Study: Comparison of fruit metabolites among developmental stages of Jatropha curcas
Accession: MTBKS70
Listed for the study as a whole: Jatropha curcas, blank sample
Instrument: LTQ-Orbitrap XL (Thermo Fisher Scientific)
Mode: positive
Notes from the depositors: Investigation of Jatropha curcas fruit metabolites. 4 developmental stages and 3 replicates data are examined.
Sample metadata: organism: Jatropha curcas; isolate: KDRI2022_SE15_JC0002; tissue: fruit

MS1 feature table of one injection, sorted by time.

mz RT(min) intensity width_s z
411.700 18.79 6.6e4 22 2
355.102 18.82 4.7e5 7 1
619.092 18.82 1.3e5 13 1
637.103 18.82 1.1e5 15 1
487.287 18.82 1.1e5 7 -
587.066 18.82 1.0e5 15 1
193.049 18.82 9.9e4 7 -
346.197 18.85 2.2e5 9 1
971.103 18.88 7.1e4 24 -
1184.127 18.92 4.9e5 18 1
988.126 18.92 2.9e5 35 -
307.092 18.92 1.5e5 8 -
595.165 18.95 2.5e5 18 1
420.186 18.95 1.2e5 9 -
114.091 18.95 8.8e4 33 -
272.150 18.98 2.3e5 7 2
613.176 18.98 1.9e5 18 1
403.255 18.98 7.1e4 9 -
227.128 19.01 6.2e5 9 1
400.217 19.01 3.7e5 7 1
295.102 19.01 1.0e5 9 -
251.034 19.01 6.5e4 49 -
406.207 19.04 5.5e5 9 1
388.254 19.04 1.7e5 9 1
331.189 19.04 9.0e4 7 -
630.202 19.04 8.3e4 17 1
682.124 19.07 1.3e5 26 1
361.050 19.07 1.2e5 11 -
216.094 19.07 9.5e4 7 -
611.160 19.07 9.2e4 18 -
374.144 19.07 7.3e4 7 -
139.039 19.07 7.1e4 9 -
235.175 19.07 6.8e4 27 -
407.055 19.07 6.7e4 7 -
1401.189 19.07 6.4e4 7 -
382.210 19.10 5.4e5 9 2
323.634 19.13 1.1e5 7 -
169.049 19.13 1.0e5 9 -
819.088 19.13 9.5e4 14 1
235.176 19.13 9.0e4 14 -
350.174 19.13 6.5e4 7 -
177.054 19.16 4.7e5 7 1
647.087 19.16 2.3e5 36 1
431.250 19.16 2.0e5 7 1
352.186 19.19 2.2e5 7 1
1002.141 19.19 1.1e5 11 1
235.184 19.19 1.1e5 14 -
439.081 19.19 9.3e4 9 -
285.097 19.22 6.7e5 9 1
400.217 19.22 5.0e5 11 1
873.281 19.22 4.5e5 9 1
406.207 19.22 4.4e5 9 1
507.107 19.22 3.8e5 9 1
419.133 19.22 3.5e5 9 1
890.307 19.22 2.6e5 7 1
805.254 19.22 1.6e5 7 1
825.317 19.22 1.4e5 7 1
819.327 19.22 1.2e5 7 -
567.165 19.22 1.2e5 9 -
1028.483 19.22 9.7e4 9 2
456.117 19.22 9.5e4 7 -
525.118 19.22 9.3e4 11 -
267.086 19.22 7.3e4 9 -
273.075 19.22 6.8e4 12 -
897.239 19.22 6.7e4 7 -
279.075 19.22 6.5e4 9 -
227.128 19.25 5.7e5 9 1
437.131 19.25 1.3e5 9 -
324.642 19.25 1.1e5 9 -
401.123 19.25 8.0e4 9 -
1073.240 19.28 1.3e5 9 1
209.117 19.28 8.4e4 12 -
1389.226 19.28 8.2e4 14 1
392.185 19.28 7.0e4 9 -
1090.267 19.28 6.4e4 7 -
797.046 19.31 1.4e5 10 -
287.149 19.33 3.1e5 8 1
661.061 19.33 2.1e5 7 1
1103.178 19.33 1.3e5 7 1
659.085 19.33 1.1e5 8 -
449.201 19.33 9.9e4 8 -
358.542 19.33 9.5e4 7 -
466.228 19.33 9.0e4 10 -
565.155 19.33 7.8e4 12 -
467.154 19.36 5.1e5 8 1
1419.164 19.36 1.8e5 8 1
840.696 19.39 1.8e5 7 2
532.543 19.39 9.3e4 15 2
525.022 19.39 7.2e4 15 2
991.044 19.42 1.3e5 15 1
992.575 19.42 9.8e4 11 2
1023.052 19.42 9.4e4 17 1
977.047 19.42 7.4e4 17 1
765.182 19.44 2.8e5 8 2
783.035 19.44 1.5e5 12 1
410.192 19.44 8.7e4 6 -
1241.224 19.44 7.9e4 6 2
577.276 19.44 7.7e4 8 -
605.149 19.47 6.8e4 10 1
975.070 19.50 2.4e5 17 1
537.048 19.50 1.9e5 17 2
524.520 19.50 1.5e5 18 1
783.103 19.50 1.4e5 10 1
783.024 19.50 9.6e4 10 1
516.534 19.50 8.2e4 17 -
508.545 19.50 7.8e4 17 -
203.128 19.53 1.7e5 8 -
857.972 19.53 8.2e4 17 3
965.067 19.53 6.5e4 10 -
229.143 19.55 1.1e5 8 -
654.129 19.58 1.4e5 8 -
389.217 19.61 3.4e5 10 1
227.164 19.61 1.5e5 10 1
1171.168 19.64 5.9e5 12 1
1111.111 19.64 4.4e5 12 1
639.082 19.64 2.3e5 10 1
1170.147 19.64 1.2e5 7 -
1133.092 19.64 9.4e4 12 1
603.531 19.64 9.2e4 10 2
1093.099 19.64 6.7e4 10 1
379.197 19.67 1.5e5 9 1
616.058 19.67 9.7e4 12 1
637.103 19.70 1.6e5 11 1
619.093 19.70 1.2e5 16 1
432.280 19.70 1.1e5 9 -
453.269 19.70 9.3e4 7 -
281.138 19.76 4.2e5 9 3
177.034 19.76 3.4e5 18 -
658.388 19.76 2.2e5 7 1
400.217 19.76 1.8e5 9 1
325.139 19.76 1.8e5 7 -
421.203 19.76 1.3e5 9 2
153.127 19.76 7.4e4 9 -
977.110 19.79 1.6e5 20 1
625.064 19.79 7.0e4 18 2
1130.124 19.82 1.3e5 11 1
235.185 19.82 8.4e4 16 -
1155.100 19.82 7.9e4 9 -
235.175 19.82 6.6e4 23 -
654.130 19.85 1.4e5 11 1
485.092 19.85 7.0e4 11 -
452.197 19.89 1.3e5 7 2
507.113 19.89 8.0e4 12 -
877.218 19.89 6.6e4 11 1
322.568 19.91 8.9e4 9 2
815.094 19.91 8.4e4 10 1
296.034 19.94 2.6e5 10 -
374.228 19.94 2.6e5 9 1
1129.303 19.94 1.4e5 7 -
315.065 19.94 1.2e5 10 -
346.233 19.94 7.8e4 8 -
153.026 19.94 7.4e4 12 -
255.008 19.94 6.5e4 10 -
359.229 19.97 3.5e5 8 1
185.044 19.97 1.3e5 10 -
1115.106 19.97 9.0e4 10 1
595.165 20.00 5.8e5 10 1
725.208 20.00 1.7e5 9 1
193.143 20.00 1.1e5 34 -
521.087 20.00 8.3e4 16 1
304.165 20.00 7.3e4 9 -
789.115 20.02 1.4e5 9 1
330.239 20.02 1.4e5 7 -
806.141 20.02 1.1e5 11 1
771.104 20.02 8.5e4 11 -
332.218 20.05 2.0e5 11 1
342.565 20.05 1.1e5 9 2
627.132 20.05 8.0e4 9 1
153.018 20.05 7.1e4 8 -
622.176 20.09 5.6e5 9 1
1152.137 20.09 4.8e5 13 1
587.138 20.09 1.8e5 16 1
675.114 20.09 1.5e5 9 1
867.213 20.09 7.1e4 11 1
279.170 20.09 6.7e4 8 -
627.155 20.12 1.8e5 10 1
291.086 20.12 1.0e5 10 -
482.259 20.12 8.0e4 10 -
649.104 20.12 7.3e4 13 1
1310.159 20.18 8.4e4 8 1
147.044 20.18 7.6e4 11 -
1123.110 20.18 6.8e4 9 1
380.181 20.18 6.8e4 11 -
177.034 20.21 4.1e5 119 -
335.133 20.21 3.3e5 9 1
370.171 20.21 3.3e5 8 1
353.144 20.21 1.9e5 8 -
177.112 20.21 1.9e5 9 -
373.244 20.21 9.7e4 9 -
1006.137 20.21 8.0e4 17 1
316.223 20.28 1.8e5 9 -
633.072 20.28 8.5e4 13 1
546.053 20.28 7.2e4 19 2
993.082 20.28 6.9e4 19 1
969.084 20.31 2.7e5 13 1
1156.132 20.31 1.4e5 11 1
476.306 20.31 1.0e5 9 -
302.207 20.34 3.9e5 9 1
834.099 20.34 3.5e5 22 1
434.202 20.37 3.4e5 9 1
632.042 20.40 6.5e4 11 2
975.094 20.43 3.5e5 11 1
1127.105 20.43 2.9e5 13 1
1109.094 20.43 1.0e5 11 1
624.056 20.43 9.8e4 9 2
1149.087 20.43 8.8e4 13 1
603.542 20.43 8.1e4 11 2
245.095 20.43 7.1e4 7 -
279.170 20.43 7.0e4 9 -
997.078 20.43 6.9e4 14 -
339.107 20.46 3.4e5 11 1
746.393 20.46 1.6e5 9 1
359.229 20.46 8.3e4 9 -
147.044 20.46 7.5e4 9 -
833.104 20.46 6.5e4 9 -
319.152 20.49 1.9e5 9 3
478.224 20.49 1.6e5 7 2
389.217 20.49 8.5e4 7 -
295.102 20.52 2.7e5 7 -
263.149 20.52 2.6e5 8 1
257.138 20.52 2.3e5 10 1
419.149 20.52 2.0e5 10 1
217.073 20.52 1.8e5 7 -
417.173 20.52 1.5e5 8 -
346.233 20.52 1.3e5 8 -
395.191 20.52 1.2e5 7 -
225.059 20.52 6.4e4 8 -
360.213 20.55 1.2e5 8 -
449.076 20.55 1.0e5 10 -
449.134 20.55 8.8e4 8 -
1265.174 20.55 7.8e4 11 1
332.218 20.58 3.2e5 8 1
374.228 20.58 2.3e5 10 1
921.167 20.58 1.5e5 8 1
471.090 20.58 1.1e5 13 1
1345.310 20.58 9.9e4 7 1
329.064 20.58 8.7e4 10 -
450.123 20.58 6.6e4 10 -
590.114 20.60 1.6e5 10 1
264.544 20.60 1.2e5 15 2
449.087 20.60 9.8e4 7 -
897.209 20.60 9.6e4 8 1
468.081 20.60 8.7e4 11 2
272.530 20.60 6.3e4 13 2
346.163 20.63 7.6e4 8 -
893.214 20.66 6.6e4 10 1
831.089 20.68 1.4e5 24 1
959.101 20.68 1.1e5 12 1
502.323 20.68 9.5e4 9 -
482.259 20.68 7.5e4 9 -
469.175 20.71 1.1e5 9 -
397.169 20.71 1.1e5 7 2
1127.083 20.71 7.1e4 12 1
243.134 20.71 6.8e4 7 -
324.642 20.74 7.6e4 7 -
812.420 20.74 6.4e4 33 -
579.149 20.77 2.9e5 9 1
541.281 20.77 1.6e5 59 -
1155.100 20.77 1.0e5 11 -
225.112 20.77 7.1e4 9 -
674.235 20.77 6.8e4 11 1
849.760 20.80 2.2e5 7 3
434.202 20.80 1.6e5 9 1
481.229 20.80 1.1e5 9 -
438.085 20.80 1.0e5 9 -
1274.137 20.80 7.7e4 9 2
145.049 20.83 3.6e5 280 -
619.093 20.83 1.8e5 9 1
941.089 20.83 1.2e5 10 1
326.181 20.83 9.8e4 9 -
520.332 20.83 7.7e4 7 -
316.223 20.86 2.9e5 8 1
283.081 20.86 1.1e5 8 -
644.054 20.86 9.1e4 10 2
1189.083 20.86 8.9e4 13 1
111.117 20.89 4.6e5 5 1
129.127 20.89 2.8e5 5 1
560.292 20.89 7.3e4 8 -
1015.089 20.89 7.3e4 15 1
334.222 20.89 7.0e4 12 -
491.118 20.92 5.7e5 8 1
508.145 20.92 7.2e4 11 1
129.127 20.94 5.1e5 8 1
897.209 20.94 3.1e5 8 1
381.184 20.94 2.3e5 8 2
279.170 20.94 2.2e5 15 1
449.121 20.97 1.6e5 11 -
449.097 20.97 1.4e5 6 -
449.090 20.97 1.3e5 11 -
339.107 20.97 7.7e4 10 -
449.080 20.97 6.6e4 8 -
801.081 21.00 3.0e5 11 1
789.115 21.00 3.0e5 10 1
1417.186 21.00 2.0e5 11 1
373.113 21.00 1.4e5 10 -
419.149 21.00 1.2e5 10 -
217.073 21.00 1.2e5 10 -
295.102 21.00 1.0e5 15 -
355.102 21.00 9.6e4 6 -
370.656 21.00 9.4e4 6 -
263.149 21.00 8.9e4 11 -
449.125 21.00 8.6e4 8 -
417.173 21.00 8.4e4 10 1
1237.216 21.00 8.3e4 6 1
390.139 21.00 8.2e4 8 -
680.109 21.00 6.8e4 10 1
645.072 21.02 2.0e5 23 1
806.141 21.02 1.9e5 10 1
771.104 21.02 1.8e5 8 1
197.081 21.02 1.3e5 10 -
383.206 21.02 7.7e4 6 -
481.097 21.05 2.1e5 8 1
332.153 21.05 2.0e5 10 1
265.143 21.05 9.0e4 10 -
363.165 21.05 6.8e4 8 -
360.213 21.08 3.6e5 8 1
412.174 21.08 7.0e4 7 2
815.093 21.10 9.3e4 10 1
863.639 21.10 8.8e4 34 1
545.547 21.10 7.8e4 32 -
1155.100 21.13 3.0e5 10 1
991.066 21.13 2.2e5 39 -
1342.149 21.13 8.9e4 8 1
785.083 21.13 7.1e4 18 1
1294.955 21.13 6.5e4 44 1
397.168 21.16 5.1e5 8 2
153.127 21.16 3.3e5 8 1
482.259 21.16 3.2e5 8 1
465.233 21.16 2.8e5 8 1
311.149 21.16 1.0e5 8 -
135.117 21.16 9.5e4 8 -
291.216 21.16 9.5e4 7 -
881.207 21.16 6.3e4 8 -
333.190 21.19 1.7e5 8 -
451.159 21.19 1.5e5 10 -
545.045 21.19 1.4e5 39 -
863.304 21.19 7.0e4 15 1
797.082 21.22 2.1e5 8 1
209.117 21.24 8.1e4 12 -
992.069 21.27 9.6e4 39 1
138.055 21.27 9.3e4 13 -
806.140 21.30 6.5e5 10 1
477.248 21.30 1.5e5 10 1
783.055 21.33 1.4e5 27 -
1029.084 21.33 6.6e4 30 1
236.164 21.35 1.4e5 276 -
393.213 21.38 9.7e4 9 -
1080.074 21.38 8.3e4 39 -
799.095 21.38 8.1e4 32 -
553.263 21.41 1.1e5 9 2
357.227 21.41 9.8e4 9 -
515.527 21.41 8.5e4 32 2
943.104 21.41 7.6e4 16 1
1007.040 21.44 1.2e5 39 -
863.973 21.44 7.3e4 32 -
799.037 21.47 7.3e4 26 -
467.118 21.50 4.5e5 11 1
321.060 21.50 2.2e5 11 1
435.128 21.50 8.6e4 15 -
1289.173 21.50 6.9e4 9 1
473.107 21.53 3.1e5 9 1
508.144 21.53 2.5e5 9 1
315.195 21.53 9.7e4 9 -
366.202 21.53 6.8e4 9 -
297.185 21.53 6.4e4 9 -
487.242 21.56 4.5e5 8 2
491.286 21.56 2.3e5 7 1
597.181 21.56 1.7e5 14 1
482.259 21.59 9.3e4 8 -
153.127 21.59 9.2e4 8 -
897.220 21.61 3.1e5 8 2
825.356 21.61 1.4e5 7 1
465.233 21.61 1.1e5 10 -
996.228 21.61 1.0e5 7 2
1184.127 21.64 6.5e5 13 1
346.655 21.64 2.6e5 7 2
813.078 21.64 1.3e5 15 1
329.159 21.64 1.1e5 8 -
311.149 21.64 9.8e4 8 -
981.224 21.70 2.9e5 8 2
875.226 21.70 1.1e5 10 2
344.254 21.70 8.8e4 10 -
443.097 21.70 7.2e4 10 -
785.083 21.72 4.0e5 12 1
369.118 21.72 2.8e5 7 1
318.181 21.72 1.0e5 8 -
336.192 21.75 2.3e5 8 1
404.155 21.75 1.6e5 8 -
394.197 21.75 1.2e5 7 -
199.133 21.75 7.5e4 13 -
155.070 21.75 7.4e4 10 -
408.213 21.75 6.4e4 8 -
366.202 21.78 1.5e5 8 -
783.068 21.81 1.9e5 24 1
209.117 21.81 1.8e5 15 1
579.170 21.81 1.4e5 12 1
757.161 21.84 2.2e5 13 1
914.212 21.84 2.1e5 8 2
1013.221 21.84 7.4e4 10 2
774.187 21.84 7.3e4 12 1
